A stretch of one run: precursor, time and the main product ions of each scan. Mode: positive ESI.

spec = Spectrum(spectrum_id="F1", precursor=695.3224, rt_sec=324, masses=[65.960, 161.125, 249.854, 275.166, 358.822, 508.094, 533.266, 593.165, 607.273, 695.324], heights=[0.084, 0.130, 0.116, 0.094, 0.093, 0.090, 0.194, 0.096, 0.096, 1.000])

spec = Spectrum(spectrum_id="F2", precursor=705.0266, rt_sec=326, masses=[177.029, 184.070, 252.090, 317.076, 356.341, 421.083, 434.061, 452.068, 453.071, 591.927], heights=[0.135, 0.164, 0.127, 0.158, 0.164, 0.156, 0.147, 1.000, 0.178, 0.125])

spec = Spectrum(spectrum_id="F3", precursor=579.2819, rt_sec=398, masses=[150.016, 165.081, 276.100, 301.137, 301.187, 302.136, 317.128, 319.154, 360.262, 441.156], heights=[0.072, 0.071, 0.083, 1.000, 0.078, 0.185, 0.075, 0.076, 0.074, 0.076])

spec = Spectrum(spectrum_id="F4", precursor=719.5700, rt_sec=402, masses=[124.991, 184.067, 185.068, 186.074, 234.134, 345.966, 346.992, 418.059, 436.068, 504.333], heights=[0.231, 1.000, 0.241, 0.118, 0.128, 0.118, 0.167, 0.135, 0.163, 0.123])

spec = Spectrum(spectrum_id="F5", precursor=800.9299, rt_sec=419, masses=[285.950, 470.974, 472.961, 495.972, 497.974, 498.974, 513.984, 515.986, 516.983, 800.940], heights=[0.281, 0.453, 0.267, 1.000, 0.735, 0.281, 0.304, 0.699, 0.260, 0.248])

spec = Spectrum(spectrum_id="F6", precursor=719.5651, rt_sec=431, masses=[159.110, 180.044, 184.065, 185.065, 273.131, 342.997, 345.958, 347.956, 386.829, 426.668], heights=[0.078, 0.089, 1.000, 0.126, 0.083, 0.106, 0.095, 0.151, 0.083, 0.094])

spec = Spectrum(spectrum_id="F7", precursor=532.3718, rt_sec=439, masses=[104.094, 104.112, 306.762, 326.205, 337.131, 448.919, 473.299, 473.355, 474.301, 532.378], heights=[0.404, 0.106, 0.115, 0.182, 0.104, 0.111, 1.000, 0.109, 0.256, 0.153])

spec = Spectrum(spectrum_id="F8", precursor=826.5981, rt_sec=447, masses=[183.078, 183.962, 184.065, 185.060, 400.873, 422.890, 503.855, 507.149, 570.186, 607.169], heights=[0.076, 0.066, 1.000, 0.132, 0.075, 0.076, 0.137, 0.071, 0.069, 0.071])

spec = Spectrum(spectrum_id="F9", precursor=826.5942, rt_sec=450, masses=[77.908, 124.992, 184.065, 185.071, 233.007, 352.901, 474.290, 641.600, 706.332, 826.606], heights=[0.106, 0.120, 1.000, 0.102, 0.097, 0.093, 0.100, 0.095, 0.090, 0.256])

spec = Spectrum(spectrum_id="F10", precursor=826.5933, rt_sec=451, masses=[149.845, 184.065, 207.987, 227.172, 377.307, 378.314, 525.661, 532.371, 765.537, 826.595], heights=[0.071, 1.000, 0.065, 0.063, 0.071, 0.065, 0.071, 0.132, 0.064, 0.124])

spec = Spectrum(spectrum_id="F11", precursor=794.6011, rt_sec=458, masses=[104.094, 124.995, 184.066, 185.073, 303.143, 313.266, 373.208, 412.216, 539.287, 556.992], heights=[0.155, 0.150, 1.000, 0.147, 0.159, 0.278, 0.145, 0.150, 0.150, 0.232])

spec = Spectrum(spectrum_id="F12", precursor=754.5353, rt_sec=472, masses=[184.067, 185.069, 254.819, 372.735, 375.225, 427.734, 430.693, 432.690, 490.654, 754.532], heights=[1.000, 0.170, 0.140, 0.155, 0.146, 0.133, 0.196, 0.205, 0.322, 0.160])

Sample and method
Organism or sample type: Porites
Acquired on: maXis
Study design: Coral (Porites) samples were collected to allow 3D visualization of the coral metabolome.
Material: coral tissue
Data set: 3D Coral Metabolomics
Repository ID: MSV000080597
